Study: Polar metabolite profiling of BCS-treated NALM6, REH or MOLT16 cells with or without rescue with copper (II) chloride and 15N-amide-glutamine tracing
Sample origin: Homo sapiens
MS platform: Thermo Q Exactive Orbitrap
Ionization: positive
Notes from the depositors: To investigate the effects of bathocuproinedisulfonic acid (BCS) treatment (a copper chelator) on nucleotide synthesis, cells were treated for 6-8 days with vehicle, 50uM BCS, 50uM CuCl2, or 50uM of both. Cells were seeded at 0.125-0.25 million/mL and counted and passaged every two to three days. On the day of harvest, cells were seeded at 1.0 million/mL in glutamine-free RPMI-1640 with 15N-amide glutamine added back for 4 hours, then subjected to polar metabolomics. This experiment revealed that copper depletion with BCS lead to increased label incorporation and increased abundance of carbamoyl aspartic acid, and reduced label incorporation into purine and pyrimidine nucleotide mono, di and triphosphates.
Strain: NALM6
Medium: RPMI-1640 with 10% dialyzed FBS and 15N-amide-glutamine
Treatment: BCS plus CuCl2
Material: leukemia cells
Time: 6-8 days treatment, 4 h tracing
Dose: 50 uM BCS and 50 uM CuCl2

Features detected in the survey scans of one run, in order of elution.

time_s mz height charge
442 306.081 6.6e5 1
442 184.061 2.5e5 -
442 328.062 2.1e5 -
442 278.099 1.9e5 -
442 433.107 1.6e5 -
442 425.139 1.5e5 -
442 344.107 1.0e5 -
442 124.063 9.6e4 -
442 137.035 9.5e4 -
442 361.123 9.2e4 -
442 244.093 8.4e4 -
442 391.097 7.5e4 -
442 310.111 7.0e4 -
444 173.056 5.5e5 -
444 318.080 1.6e5 -
444 320.077 1.6e5 -
444 195.061 1.2e5 -
444 316.064 8.9e4 -
444 399.101 7.5e4 -
444 213.123 7.1e4 -
444 237.163 6.6e4 -
445 438.123 9.7e4 -
447 153.114 7.6e5 -
447 284.069 6.4e5 1
447 319.064 3.3e5 -
447 119.082 3.0e5 -
447 76.039 1.5e5 -
447 174.998 1.4e5 -
447 155.034 1.2e5 -
447 138.076 7.7e4 -
448 220.081 7.9e5 1
448 322.075 6.1e5 1
448 192.087 4.9e5 -
448 384.152 3.5e5 1
448 304.065 2.3e5 -
448 786.159 2.3e5 -
448 228.050 1.8e5 -
448 263.060 1.6e5 -
448 499.067 1.5e5 -
448 183.029 1.4e5 -
448 143.034 1.3e5 -
448 341.046 1.3e5 -
448 189.124 1.2e5 -
448 463.088 9.2e4 -
448 485.070 8.7e4 -
448 167.034 8.1e4 -
448 703.007 7.7e4 -
448 788.152 7.5e4 -
448 117.077 7.4e4 -
448 274.091 6.6e4 -
450 382.133 8.0e5 1
450 321.128 5.6e5 1
450 99.092 2.0e5 -
450 230.065 2.0e5 -
450 102.128 1.3e5 -
451 308.133 6.5e5 1
451 123.044 6.4e5 -
451 292.102 5.7e5 -
451 191.105 5.0e5 -
451 127.076 5.0e5 -
451 156.074 4.0e5 -
451 227.055 3.7e5 -
451 119.049 3.4e5 -
451 147.044 3.1e5 -
451 197.045 2.9e5 -
451 256.092 2.8e5 -
451 367.048 2.7e5 -
451 113.035 1.9e5 -
451 169.061 1.6e5 -
451 229.154 1.6e5 -
451 381.043 1.5e5 -
451 301.031 1.3e5 -
451 141.018 1.3e5 -
451 113.023 1.2e5 -
451 279.070 1.2e5 -
451 389.030 9.9e4 -
451 118.065 9.6e4 -
451 149.044 9.5e4 -
451 129.092 8.5e4 -
451 185.045 8.4e4 -
451 366.137 7.6e4 -
451 555.110 7.1e4 -
451 366.051 6.8e4 -
453 444.149 7.9e5 1
453 220.094 7.8e5 -
453 187.072 7.0e5 -
453 289.071 2.7e5 -
453 390.119 2.2e5 -
453 209.044 2.0e5 -
453 144.096 1.4e5 -
453 344.057 1.2e5 -
453 173.045 1.2e5 -
453 150.076 1.1e5 -
453 453.173 8.9e4 -
453 202.180 8.2e4 -
453 194.113 6.9e4 -
453 389.119 6.9e4 -
453 87.044 6.9e4 -
456 153.114 7.0e5 -
456 138.103 4.1e5 -
456 100.063 2.1e5 -
456 155.129 1.8e5 -
456 167.129 1.6e5 -
456 154.990 1.2e5 -
456 130.159 8.0e4 -
457 153.066 2.5e5 -
457 377.087 1.4e5 -
457 221.098 7.8e4 -
457 399.144 6.9e4 -
459 293.105 8.1e4 -
460 164.056 4.3e5 -
460 435.206 9.2e4 -
460 100.039 7.4e4 -
462 103.087 6.0e5 -
462 111.092 5.8e5 -
462 201.051 2.9e5 -
462 124.082 1.2e5 -
463 191.103 7.8e5 -
463 225.072 3.9e5 -
463 836.908 2.5e5 -
463 84.056 1.0e5 -
463 302.086 1.0e5 -
463 148.097 9.5e4 -
463 680.474 6.7e4 -
466 179.093 7.7e5 -
466 163.098 5.9e5 -
466 149.082 4.8e5 -
466 178.109 4.3e5 -
466 202.109 3.5e5 -
466 173.082 3.1e5 -
466 196.120 2.7e5 -
466 134.071 2.5e5 -
466 125.084 1.9e5 -
466 166.109 1.9e5 -
466 189.114 1.7e5 -
466 234.134 1.6e5 -
466 250.129 1.5e5 -
466 245.114 1.4e5 -
466 273.082 1.2e5 -
466 203.093 1.1e5 -
466 229.119 1.1e5 -
466 154.061 1.1e5 -
466 235.118 1.0e5 -
466 217.108 9.2e4 -
466 272.087 8.7e4 -
466 227.103 7.0e4 -
468 445.977 7.6e5 1
468 167.093 5.1e5 -
468 99.079 2.8e5 -
468 217.119 2.5e5 -
468 161.082 2.5e5 -
468 205.108 2.4e5 -
468 207.124 2.0e5 -
468 188.093 2.0e5 -
468 221.113 2.0e5 -
468 150.066 1.6e5 -
468 434.934 1.6e5 -
468 177.077 1.5e5 -
468 286.054 1.3e5 -
468 216.124 1.3e5 -
468 135.067 1.2e5 -
468 194.093 1.2e5 -
468 141.102 1.1e5 -
468 319.019 8.2e4 -
468 195.077 7.9e4 -
469 138.066 5.0e5 -
469 123.067 5.0e5 -
469 153.077 3.6e5 -
469 309.064 2.9e5 -
469 220.119 2.6e5 -
469 206.103 2.6e5 -
469 139.087 2.4e5 -
469 178.098 2.2e5 -
469 176.093 2.2e5 -
469 232.119 2.1e5 -
469 148.087 2.1e5 -
469 164.093 2.0e5 -
469 223.119 1.8e5 -
469 211.119 1.6e5 -
469 261.060 1.6e5 -
469 236.114 1.6e5 -
469 168.069 1.2e5 -
469 244.118 1.1e5 -
469 273.145 9.9e4 -
469 139.062 8.7e4 -
469 243.097 7.7e4 -
471 154.098 8.0e5 -
471 88.076 7.7e5 -
471 85.076 7.1e5 -
471 122.072 6.6e5 -
471 104.071 6.4e5 -
471 100.112 6.4e5 -
471 124.100 6.2e5 -
471 132.102 5.9e5 -
471 170.093 5.8e5 -
471 126.066 5.7e5 -
471 155.093 5.6e5 -
471 156.077 5.5e5 -
471 169.109 5.4e5 -
471 203.103 5.3e5 -
